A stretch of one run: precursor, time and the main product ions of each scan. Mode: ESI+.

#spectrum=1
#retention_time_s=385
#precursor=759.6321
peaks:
184.074,100
516.301,15
185.077,11
470.370,6
682.993,5
220.035,5
448.095,5
125.033,5
518.307,5
95.047,5
443.114,5
105.109,5
350.891,4
541.099,4
307.076,4
630.319,4
691.744,4

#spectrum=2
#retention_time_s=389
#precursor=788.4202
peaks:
184.073,100
603.533,47
542.322,32
605.538,14
604.531,12
185.075,12
152.071,9
543.322,9
220.036,9
263.236,9
476.269,8
170.077,8
686.652,8
341.304,7
313.271,7
97.102,7
429.193,6
786.615,6

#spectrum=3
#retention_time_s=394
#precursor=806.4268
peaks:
341.307,100
342.310,32
220.038,31
560.332,15
430.117,11
221.045,10
250.056,8
770.410,8
715.949,7
495.039,7
343.316,6
167.024,6
108.083,6
561.370,6
419.032,6
623.022,6
134.061,5
211.142,5

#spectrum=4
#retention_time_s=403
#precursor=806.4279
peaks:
341.304,100
560.332,92
561.336,25
342.308,20
590.342,18
542.328,15
220.037,11
608.357,10
152.069,9
482.320,7
806.426,6
294.074,6
609.363,5
140.071,5
770.408,5
188.094,5
206.103,5
106.066,5

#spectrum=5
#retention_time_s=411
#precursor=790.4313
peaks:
184.073,100
544.335,72
603.533,31
545.344,27
152.071,16
185.081,10
605.544,9
754.396,8
604.536,7
575.361,7
122.060,7
170.077,6
574.342,5
220.035,5
153.074,5
188.092,5
610.368,5
140.076,5

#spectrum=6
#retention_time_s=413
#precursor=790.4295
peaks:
184.073,100
544.339,56
603.531,44
604.537,32
545.342,14
185.079,12
276.068,9
210.947,9
220.033,8
342.309,7
337.302,7
605.544,7
122.059,7
472.119,6
173.015,6
447.909,6
729.979,6
134.063,6

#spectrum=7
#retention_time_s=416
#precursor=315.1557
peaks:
275.154,100
293.164,56
257.142,29
149.058,24
311.176,15
105.035,14
239.134,12
276.154,9
309.143,8
113.989,8
271.103,7
167.056,6
151.017,5
162.971,5
98.961,5
191.066,5
189.925,5
175.025,5

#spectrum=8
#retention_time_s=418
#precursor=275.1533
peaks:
275.154,100
239.130,18
257.142,18
240.133,6
258.146,2
95.050,2
130.999,2
181.052,2
215.024,2
187.121,2
110.975,2
191.063,2
188.921,2
166.085,2
198.135,2
128.985,2
241.159,1
198.085,1

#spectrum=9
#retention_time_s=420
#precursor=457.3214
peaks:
275.154,100
293.164,58
257.142,22
311.175,9
239.130,9
276.155,8
277.188,7

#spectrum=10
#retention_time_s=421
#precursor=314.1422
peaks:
275.155,100
293.165,59
257.141,49
149.058,41
105.033,28
239.135,25
291.123,19
294.165,9
269.083,9
207.089,9
271.103,9
187.112,9
253.087,8
71.966,8
309.133,8
111.079,7
95.082,7
215.007,7

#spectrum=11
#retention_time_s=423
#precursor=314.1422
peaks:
275.153,100
293.165,52
149.059,28
239.131,18
257.141,17
276.155,16
174.988,11
291.123,11
271.097,11
105.034,10
294.166,10
175.034,7
116.975,7
179.986,7
187.982,7
213.089,6
154.963,6
136.081,6

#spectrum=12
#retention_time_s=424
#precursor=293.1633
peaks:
275.152,100
293.165,42
257.141,29
239.131,28
276.156,17
258.148,11
190.959,7
240.137,5
239.160,5
275.098,5
173.931,4

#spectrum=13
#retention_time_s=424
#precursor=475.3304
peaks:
275.154,100
293.162,51
257.141,38
239.135,19
276.160,15
318.982,11
473.358,8
431.247,6
337.280,5
210.971,5
458.333,5
214.074,5
421.225,5
291.113,5
434.085,5
185.059,4
373.780,4
246.987,4

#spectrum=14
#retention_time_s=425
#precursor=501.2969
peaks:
461.263,100
341.306,44
495.238,24
477.230,20
443.250,18
308.945,16
364.969,13
195.002,10
478.231,10
228.981,10
190.963,9
270.931,7
459.219,7
462.266,6
382.987,6
290.932,6
381.299,5
342.310,5

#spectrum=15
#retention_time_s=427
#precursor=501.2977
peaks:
461.262,100
341.304,49
477.227,25
495.240,16
443.252,15
308.946,14
195.002,14
364.967,11
459.217,7
478.233,5
462.261,5
228.978,5
190.961,4
176.992,4
120.964,4

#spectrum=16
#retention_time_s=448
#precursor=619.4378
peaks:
619.437,100
540.006,54
477.989,26
558.013,17
393.972,13
475.990,12
455.987,10
415.967,8
413.972,7
287.948,5
349.963,5
232.930,4
494.002,4
353.955,4
541.001,4
291.939,3
391.981,3
331.948,3

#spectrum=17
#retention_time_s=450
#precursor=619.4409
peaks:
619.439,100
540.005,77
477.989,26
558.022,25
475.988,16
393.972,13
415.968,13
455.988,12
331.957,11
289.943,9
541.007,8
287.955,8
413.979,7
351.964,7
617.507,6
478.044,5
329.954,5
125.989,5

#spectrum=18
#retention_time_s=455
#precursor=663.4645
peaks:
663.465,100
247.205,7
291.233,5
330.919,4
451.804,4
413.967,3
337.237,3
248.211,3
390.800,3
205.110,3
454.785,3
375.102,3
547.860,3
338.105,3
142.942,3
465.506,3
487.768,3
548.483,3

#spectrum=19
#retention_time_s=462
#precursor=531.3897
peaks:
531.386,100
303.183,11
335.185,6
401.887,4
134.003,4
339.212,4
178.034,4
408.305,4
462.341,4
360.229,3
205.010,3
361.234,3
217.078,3
420.960,3
313.894,3
244.909,3
229.209,3
328.197,3

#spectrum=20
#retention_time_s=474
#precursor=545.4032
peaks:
545.401,100
311.189,11
329.198,8
293.179,2
312.187,2
330.201,1
397.209,1

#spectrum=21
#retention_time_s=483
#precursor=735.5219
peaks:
735.524,100
184.074,46
349.211,6
185.075,4
361.202,3
124.998,3
733.616,2
343.194,2
427.327,2
358.172,2

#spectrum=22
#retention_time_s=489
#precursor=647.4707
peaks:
647.470,100
369.210,13
370.216,4
645.549,1
387.223,1
344.196,1
165.019,1
303.245,1
340.300,1
509.288,1
343.199,1
644.539,1

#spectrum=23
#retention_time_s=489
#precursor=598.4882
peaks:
337.204,100
319.194,24
355.213,20
338.211,14
301.274,10
213.221,10
89.060,8
133.085,7
320.191,7
169.194,6
356.217,5
177.110,4

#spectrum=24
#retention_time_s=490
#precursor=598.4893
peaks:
337.205,100
319.195,17
355.214,17
338.210,14
177.109,5
169.203,4
257.251,4

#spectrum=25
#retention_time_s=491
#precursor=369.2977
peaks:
369.299,100
352.172,9
143.001,8
106.073,8
351.185,7
114.959,7
95.088,6
355.207,6
308.338,6
219.067,5
339.221,5
242.991,5
296.198,5
335.180,5

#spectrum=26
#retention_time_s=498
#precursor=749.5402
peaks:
749.539,100
605.546,6
184.073,4
606.558,3
189.006,2
95.090,1
364.791,1
607.556,1
664.049,1
228.974,1
257.130,1
420.772,1
529.038,1
206.931,1
555.149,1
617.509,1
293.271,1
477.220,1

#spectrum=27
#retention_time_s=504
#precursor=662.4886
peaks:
662.489,100
508.830,1

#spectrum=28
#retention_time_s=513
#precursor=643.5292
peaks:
643.530,100
184.075,12
641.435,6
340.289,6
339.286,3
171.015,3
256.970,3
127.024,3
104.107,3
364.089,3
174.857,3
127.960,3
641.238,3
463.107,2
361.263,2
263.806,2
367.202,2
305.245,2

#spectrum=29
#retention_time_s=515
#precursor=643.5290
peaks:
643.530,100
641.431,18
184.075,13
641.932,13
86.098,6
588.174,5
339.289,5
156.021,4
305.243,4
155.124,4
239.994,4
307.913,4
571.139,4
292.844,3
277.215,3
489.888,3
641.572,3
201.854,3

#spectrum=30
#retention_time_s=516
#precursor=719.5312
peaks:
719.530,100
184.074,6
717.603,2
185.079,2
274.005,2
95.089,1
716.607,1
497.283,1
182.037,1
671.378,1
413.330,1
166.023,1
297.139,1
603.349,1
491.042,1
550.139,1
140.066,1
337.100,1

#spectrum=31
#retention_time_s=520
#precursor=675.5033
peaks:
675.503,100
184.075,14
115.090,1
327.220,1
642.069,1
365.124,1
618.066,1
253.111,1
135.116,1
163.911,1
617.512,1
630.273,1
157.123,1
427.282,1
603.941,1
177.988,1
280.936,1
440.237,1

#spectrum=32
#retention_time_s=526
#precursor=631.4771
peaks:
631.478,100
264.267,2
353.176,1
302.864,1
239.058,1
628.046,1
154.078,1
393.894,1
502.153,1
260.129,1
187.128,1
223.964,1
521.256,1
553.796,1
185.091,1
365.109,1
550.270,1

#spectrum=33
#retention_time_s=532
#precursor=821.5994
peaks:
821.601,100
184.074,27
185.085,3
764.593,2
593.068,2
521.463,2
120.968,2
301.796,2
102.093,2
111.120,2
186.089,2
376.985,2
337.119,2
640.593,2
551.503,2
278.287,2
754.522,2
751.594,2

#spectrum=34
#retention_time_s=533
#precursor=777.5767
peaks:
777.575,100
184.075,14
633.580,3
389.301,2
599.492,2
185.077,2
117.072,2
598.565,2
589.512,2
243.093,1
132.114,1
701.356,1
258.004,1
383.213,1
590.551,1
615.638,1
775.663,1
125.001,1

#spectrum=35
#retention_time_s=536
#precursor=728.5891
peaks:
184.074,100
337.275,18
339.293,18
338.279,9
728.585,8
367.322,7
177.114,5
271.264,5
340.294,5
133.108,5
133.088,5
341.346,5
329.309,5
392.109,4
95.088,4
197.226,4
264.284,4

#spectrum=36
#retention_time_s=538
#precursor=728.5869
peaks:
184.074,100
339.290,27
177.115,15
337.280,12
367.320,11
392.293,10
285.281,8
117.091,8
329.299,7
323.219,6
725.561,5
241.258,5
581.186,5
368.328,5
286.284,4
384.766,4
542.488,4

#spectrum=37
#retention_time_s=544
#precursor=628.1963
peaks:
355.068,100
299.062,98
356.072,70
223.063,63
359.030,45
225.046,39
285.011,34
300.068,21
266.999,20
371.102,18
429.095,17
226.050,17
360.031,16
373.090,15
149.044,14
281.048,13
303.033,13
341.014,12

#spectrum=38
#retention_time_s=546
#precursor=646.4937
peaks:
646.500,100
643.531,9
644.526,7
184.078,5
348.959,4
338.164,4
404.122,3
337.106,3
313.274,3
644.483,3
299.009,3
304.900,3
173.009,3
181.053,3
489.313,3
623.386,3

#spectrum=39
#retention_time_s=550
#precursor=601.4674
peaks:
601.468,100
599.415,2
264.269,2
217.158,2
496.651,2
217.881,2
117.092,2
267.281,2
236.250,2
586.349,1
95.087,1
563.426,1
181.158,1
416.959,1
445.377,1

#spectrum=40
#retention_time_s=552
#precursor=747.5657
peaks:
184.076,100
747.566,92
605.549,33
603.533,20
606.558,14
604.536,8
109.099,6
265.248,5

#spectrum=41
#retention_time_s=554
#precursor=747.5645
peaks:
747.563,100
184.073,85
605.553,31
606.555,15
603.532,15
604.542,6
125.000,5

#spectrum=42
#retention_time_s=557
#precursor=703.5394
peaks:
184.074,100
703.535,92
185.073,8
313.279,5
339.298,4

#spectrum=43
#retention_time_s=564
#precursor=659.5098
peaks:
659.508,100
655.963,5
136.063,5
551.290,5
591.500,4
635.453,4
87.044,4
314.281,4
365.113,4
133.092,3
408.040,3
145.089,3
468.393,3
401.266,3

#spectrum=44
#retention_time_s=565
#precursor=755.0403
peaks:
184.074,100
447.299,11
389.248,9
175.133,9
563.391,8
679.460,8
117.094,7
363.299,5
621.424,5
505.342,5
314.282,5
367.324,5
137.107,5
448.304,4
157.120,4
618.524,4
115.114,4

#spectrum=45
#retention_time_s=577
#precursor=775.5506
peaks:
184.073,100
389.253,32
505.337,30
445.281,22
447.298,21
563.377,21
115.077,21
737.521,19
564.380,17
679.460,17
621.427,16
233.175,14
680.467,12
633.574,12
561.367,11
121.115,10
175.132,10
631.583,10

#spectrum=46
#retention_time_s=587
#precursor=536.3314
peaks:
365.170,100
309.107,73
282.281,72
253.044,48
536.327,25
383.178,21
307.112,20
421.228,19
363.173,12
147.115,12
366.172,12
299.066,10
254.046,10
271.048,9
327.119,9
281.290,9
321.116,8
310.112,7

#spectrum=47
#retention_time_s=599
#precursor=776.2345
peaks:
355.073,100
299.065,62
359.030,45
356.076,30
429.089,28
281.054,25
223.064,23
225.045,22
371.103,21
300.066,19
285.012,17
360.034,15
303.021,15
341.018,15
357.073,14
167.054,11
297.088,11
373.085,9

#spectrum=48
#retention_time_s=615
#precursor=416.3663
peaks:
151.076,100
191.107,27
416.365,25
150.068,22
152.081,14
163.075,6
177.090,6
192.109,4

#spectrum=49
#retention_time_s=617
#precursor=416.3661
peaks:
151.076,100
191.107,24
150.069,22
416.367,18
152.081,17
177.091,8

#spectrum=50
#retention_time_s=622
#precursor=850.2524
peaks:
355.070,100
359.029,50
371.104,43
299.067,39
356.070,30
429.090,30
357.073,29
285.009,28
223.065,22
167.055,22
373.085,17
360.038,14
281.055,14
372.105,14
297.091,12
225.045,8
361.031,8
430.086,7

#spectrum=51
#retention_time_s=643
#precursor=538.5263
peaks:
264.270,100
282.282,34
265.271,22
252.268,12
175.014,7
283.289,5

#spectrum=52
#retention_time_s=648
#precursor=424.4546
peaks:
424.454,100
200.201,20
172.169,10
228.236,8
107.093,5
116.106,5
180.983,5
97.061,4
254.253,4
205.060,4
233.151,3
185.018,3
221.008,3

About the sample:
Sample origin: Homo sapiens
Instrument: maXis
Material: breast milk
Extract: methanol-water (4:1)
Method: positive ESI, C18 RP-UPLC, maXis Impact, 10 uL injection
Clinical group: healthy
Keywords: breast milk, GNPS, SEED CMI
